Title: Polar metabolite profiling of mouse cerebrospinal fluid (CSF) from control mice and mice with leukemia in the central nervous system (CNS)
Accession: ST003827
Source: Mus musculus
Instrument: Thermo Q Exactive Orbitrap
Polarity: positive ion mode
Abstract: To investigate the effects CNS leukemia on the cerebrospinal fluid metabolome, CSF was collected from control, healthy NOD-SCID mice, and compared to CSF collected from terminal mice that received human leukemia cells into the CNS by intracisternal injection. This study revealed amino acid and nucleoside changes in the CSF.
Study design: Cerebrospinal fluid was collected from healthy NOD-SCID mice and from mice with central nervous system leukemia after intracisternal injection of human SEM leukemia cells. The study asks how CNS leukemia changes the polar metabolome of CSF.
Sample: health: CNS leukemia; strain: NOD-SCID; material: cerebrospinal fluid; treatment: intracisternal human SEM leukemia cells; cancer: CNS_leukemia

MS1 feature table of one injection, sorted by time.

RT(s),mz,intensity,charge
723,375.223,1.1e6,1
723,188.115,1.0e6,2
723,375.102,2.4e5,-
723,185.184,2.3e5,-
723,277.066,2.1e5,-
723,343.065,1.8e5,-
723,261.071,1.7e5,-
723,391.086,1.6e5,-
723,468.134,1.6e5,-
724,142.938,2.2e5,-
724,409.097,1.6e5,-
724,102.068,1.4e5,-
724,101.074,1.4e5,-
726,369.249,7.8e5,1
726,340.123,7.6e5,-
726,279.070,2.1e5,-
726,348.074,1.9e5,-
726,334.112,1.4e5,-
726,405.065,1.3e5,-
726,249.071,1.2e5,-
728,336.055,2.4e5,-
728,319.065,2.4e5,-
728,271.044,2.1e5,-
728,333.056,1.9e5,-
728,342.102,1.8e5,-
728,121.076,1.7e5,-
728,504.097,1.6e5,-
728,432.076,1.6e5,-
728,357.081,1.3e5,-
729,261.060,2.2e5,-
729,289.055,1.5e5,-
729,210.061,1.2e5,-
729,299.039,1.2e5,-
731,353.997,6.1e5,-
731,201.039,6.1e5,-
731,244.023,2.9e5,-
731,369.081,2.3e5,-
731,202.997,2.0e5,-
731,260.001,1.8e5,-
731,465.925,1.8e5,-
731,402.102,1.4e5,-
731,110.060,1.3e5,-
731,356.060,1.2e5,-
732,297.056,2.1e6,1
732,191.139,1.6e6,1
732,256.030,1.2e6,1
732,312.970,2.2e5,-
732,379.134,2.1e5,-
732,499.071,2.0e5,-
732,476.102,1.9e5,-
732,328.065,1.9e5,-
732,214.098,1.8e5,-
732,440.103,1.8e5,-
732,270.061,1.7e5,-
732,371.060,1.7e5,-
732,464.102,1.6e5,-
732,145.061,1.6e5,-
732,274.040,1.4e5,-
732,496.129,1.4e5,-
734,382.097,4.1e5,-
734,357.249,4.0e5,-
734,151.625,2.0e5,-
734,384.076,2.0e5,-
734,463.170,1.8e5,-
734,240.071,1.4e5,-
734,332.071,1.3e5,-
734,488.102,1.2e5,-
736,368.081,3.9e5,-
736,295.059,2.3e5,-
736,80.049,1.3e5,-
736,344.060,1.3e5,-
736,470.113,1.3e5,-
736,426.123,1.2e5,-
736,216.086,1.2e5,-
737,218.149,1.5e5,-
737,251.102,1.2e5,-
739,101.067,1.3e5,-
741,116.070,5.0e5,-
741,133.097,3.7e5,-
741,474.099,3.1e5,-
741,118.122,1.7e5,-
741,161.071,1.3e5,-
742,189.134,4.1e5,-
742,350.071,3.4e5,-
742,115.086,1.8e5,-
742,75.093,1.7e5,-
742,390.065,1.3e5,-
744,144.138,6.6e5,-
744,206.066,4.0e5,-
744,363.066,3.0e5,-
744,180.044,2.7e5,-
744,185.165,1.9e5,-
744,362.070,1.8e5,-
744,428.081,1.6e5,-
744,169.170,1.4e5,-
744,86.096,1.3e5,-
744,180.065,1.3e5,-
744,265.102,1.3e5,-
744,289.150,1.3e5,-
744,292.102,1.2e5,-
745,364.087,2.3e6,1
745,139.018,1.2e6,-
745,269.061,1.0e6,-
745,409.144,1.0e6,1
745,386.069,6.8e5,-
745,97.991,4.1e5,-
745,285.039,3.5e5,-
745,430.097,1.7e5,-
747,443.060,2.9e5,-
747,427.083,2.5e5,-
747,331.076,1.9e5,-
747,362.082,1.8e5,-
747,271.059,1.2e5,-
749,210.196,4.5e5,-
749,477.084,1.4e5,-
749,262.055,1.2e5,-
750,348.092,3.0e5,-
750,257.113,2.4e5,-
750,375.102,1.7e5,-
752,451.166,2.9e5,-
752,321.128,2.6e5,-
752,412.108,2.5e5,-
752,277.102,1.4e5,-
752,164.055,1.2e5,-
752,74.079,1.2e5,-
752,212.087,1.2e5,-
753,161.128,2.7e6,1
753,434.140,1.8e6,1
753,479.198,1.5e6,1
753,208.045,1.2e6,-
753,456.122,5.5e5,1
753,228.105,1.3e5,-
757,301.066,3.9e5,-
758,423.123,1.4e5,-
760,144.157,2.1e5,-
760,462.087,1.2e5,-
762,354.102,3.5e5,-
762,309.044,2.5e5,-
762,267.117,1.9e5,-
762,235.053,1.4e5,-
762,331.026,1.3e5,-
763,379.043,3.6e5,-
763,131.081,2.4e5,-
763,332.060,2.3e5,-
765,266.113,5.0e5,-
765,480.097,4.3e5,1
765,284.060,1.8e5,-
765,354.066,1.5e5,-
765,446.091,1.4e5,-
765,342.081,1.3e5,-
765,157.097,1.3e5,-
765,508.129,1.3e5,-
765,463.071,1.2e5,-
765,371.060,1.2e5,-
765,280.113,1.2e5,-
766,184.181,2.0e6,-
766,156.149,4.1e5,-
766,289.139,2.0e5,-
766,279.118,1.5e5,-
770,230.113,4.8e5,-
770,177.087,1.5e5,-
770,395.092,1.2e5,-
771,434.128,1.2e5,-
774,339.055,6.1e5,-
774,361.037,2.4e5,-
774,364.123,1.6e5,-
774,453.086,1.4e5,-
776,147.076,1.4e6,1
776,384.113,6.8e5,-
776,318.081,6.4e5,-
776,330.081,4.7e5,-
776,277.055,2.5e5,-
776,399.123,1.3e5,-
776,456.097,1.3e5,-
776,420.113,1.2e5,-
784,186.022,2.6e5,-
784,204.032,2.3e5,-
784,260.171,1.9e5,-
786,189.087,1.1e6,1
786,408.113,2.8e5,-
786,278.086,2.7e5,-
786,258.060,2.1e5,-
786,262.139,1.7e5,-
786,160.152,1.5e5,-
786,313.033,1.3e5,-
789,380.081,1.2e5,-
791,182.165,7.5e5,-
791,363.055,2.0e5,-
791,191.102,1.4e5,-
794,163.071,1.7e6,1
794,84.081,6.1e5,-
794,270.148,5.5e5,-
794,129.102,4.5e5,-
794,136.062,2.3e5,-
794,142.142,1.6e5,-
794,358.200,1.3e5,-
796,154.123,3.4e5,-
796,90.094,2.0e5,-
796,474.086,1.4e5,-
796,309.045,1.4e5,-
